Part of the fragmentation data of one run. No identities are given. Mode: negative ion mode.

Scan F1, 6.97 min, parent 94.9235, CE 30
m/z (Th)	INTENSITY
51.0694	4
68.9817	4
76.9684	10
94.9235	100

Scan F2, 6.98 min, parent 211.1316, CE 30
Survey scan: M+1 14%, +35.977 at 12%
m/z (Th)	INTENSITY
73.0139	12
74.0201	3
75.0294	9
76.0355	15
92.9262	4
94.9234	4
120.0740	36
120.9847	2
121.0805	32
149.1085	13
159.8607	2
167.1413	17
211.1315	100

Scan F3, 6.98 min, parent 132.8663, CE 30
m/z (Th)	INTENSITY
73.7658	1
81.8567	1
94.1972	1
113.1849	1
115.6717	2
128.9520	1
132.8663	100

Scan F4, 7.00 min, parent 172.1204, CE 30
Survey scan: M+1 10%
m/z (Th)	INTENSITY
73.0138	34
99.9241	3
115.9193	6
154.0876	100
172.1205	93

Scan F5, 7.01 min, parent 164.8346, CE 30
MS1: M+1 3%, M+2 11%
m/z (Th)	INTENSITY
72.0075	1
78.0736	1
121.0275	5
148.0467	5
164.8346	100

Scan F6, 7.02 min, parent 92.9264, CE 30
m/z (Th)	INTENSITY
50.4013	7
51.9453	5
78.4139	7
92.9264	100

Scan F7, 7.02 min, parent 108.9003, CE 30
m/z (Th)	INTENSITY
52.1238	40
108.9004	100

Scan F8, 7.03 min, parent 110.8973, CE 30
m/z (Th)	INTENSITY
52.9154	90
52.9875	95
57.1556	99
58.9132	100
90.6019	95

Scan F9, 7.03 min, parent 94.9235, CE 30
m/z (Th)	INTENSITY
72.9825	52
76.9685	98
76.9737	44
94.9235	100

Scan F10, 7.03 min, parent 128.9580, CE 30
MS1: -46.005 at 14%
m/z (Th)	INTENSITY
69.4581	95
71.2448	100
81.4851	90

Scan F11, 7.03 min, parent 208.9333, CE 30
m/z (Th)	INTENSITY
66.3024	99
182.9611	100

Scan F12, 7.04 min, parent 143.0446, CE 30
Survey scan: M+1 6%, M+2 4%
m/z (Th)	INTENSITY
57.4534	89
60.5137	100
63.9790	91
80.7874	91
98.9503	92

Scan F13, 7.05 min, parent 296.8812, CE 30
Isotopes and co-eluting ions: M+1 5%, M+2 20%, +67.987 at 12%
m/z (Th)	INTENSITY
50.8416	4
54.8437	3
64.8811	4
79.2293	4
82.7770	4
128.9578	100
149.1775	4
197.4067	3
198.2723	22
203.2695	4

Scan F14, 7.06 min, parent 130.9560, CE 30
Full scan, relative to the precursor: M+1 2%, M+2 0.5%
m/z (Th)	INTENSITY
67.7922	76
79.3103	70
90.0550	100
96.8188	72
104.7574	69
108.0723	78

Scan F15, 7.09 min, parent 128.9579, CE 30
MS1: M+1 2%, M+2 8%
m/z (Th)	INTENSITY
57.5833	93
78.3343	90
118.3535	90
121.7520	100

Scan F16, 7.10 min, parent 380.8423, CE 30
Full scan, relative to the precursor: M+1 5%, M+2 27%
m/z (Th)	INTENSITY
128.9579	100

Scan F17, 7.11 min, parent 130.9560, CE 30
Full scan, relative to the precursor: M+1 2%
m/z (Th)	INTENSITY
55.8211	100
59.1866	84
63.4149	84
63.7097	79
115.4941	98

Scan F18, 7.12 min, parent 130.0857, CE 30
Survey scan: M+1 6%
m/z (Th)	INTENSITY
54.5756	6
63.7574	6
75.1160	6
115.6393	6
130.0857	100

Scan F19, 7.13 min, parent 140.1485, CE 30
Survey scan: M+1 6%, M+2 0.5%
m/z (Th)	INTENSITY
61.1413	5
140.1488	100

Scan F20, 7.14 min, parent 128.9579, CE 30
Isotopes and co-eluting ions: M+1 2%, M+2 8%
m/z (Th)	INTENSITY
51.0156	81
65.5723	100
103.4899	80

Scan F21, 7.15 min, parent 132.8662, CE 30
m/z (Th)	INTENSITY
75.6741	2
96.2995	3
103.0496	2
132.8662	100

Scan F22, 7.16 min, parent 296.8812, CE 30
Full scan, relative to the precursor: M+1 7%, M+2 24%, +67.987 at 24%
m/z (Th)	INTENSITY
52.3459	13
84.3428	15
125.9143	14
128.9574	100
199.4151	22
199.4314	17

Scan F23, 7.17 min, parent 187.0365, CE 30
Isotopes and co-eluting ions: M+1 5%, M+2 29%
m/z (Th)	INTENSITY
53.9023	100
82.8986	84
84.0631	86
177.0428	78

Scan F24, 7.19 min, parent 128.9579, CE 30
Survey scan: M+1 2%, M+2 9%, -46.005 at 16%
m/z (Th)	INTENSITY
59.8363	84
79.1116	100
104.7526	72
123.0325	85

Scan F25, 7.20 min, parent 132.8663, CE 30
m/z (Th)	INTENSITY
51.2985	1
60.5474	2
88.1251	2
91.1225	1
132.8662	100

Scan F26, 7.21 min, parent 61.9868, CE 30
m/z (Th)	INTENSITY
61.9868	100

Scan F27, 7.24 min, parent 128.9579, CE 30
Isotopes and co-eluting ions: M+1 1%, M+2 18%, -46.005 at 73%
m/z (Th)	INTENSITY
62.4297	92
65.6159	88
110.8420	98
115.9051	84
123.6347	100

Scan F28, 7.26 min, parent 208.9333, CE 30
m/z (Th)	INTENSITY
60.8614	46
93.1896	50
114.5534	49
172.9572	100
202.1629	73

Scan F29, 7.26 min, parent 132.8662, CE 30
m/z (Th)	INTENSITY
57.3164	1
57.6623	1
69.7059	1
70.9927	1
132.8662	100

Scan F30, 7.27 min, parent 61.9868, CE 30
m/z (Th)	INTENSITY
61.9868	100

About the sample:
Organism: Homo sapiens
Mass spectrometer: Thermo Q Exactive Plus Orbitrap
Run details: method: HILIC, negative mode; time: time point 18; material: jejunum lumen supernatant; factor: Time point 18
Study: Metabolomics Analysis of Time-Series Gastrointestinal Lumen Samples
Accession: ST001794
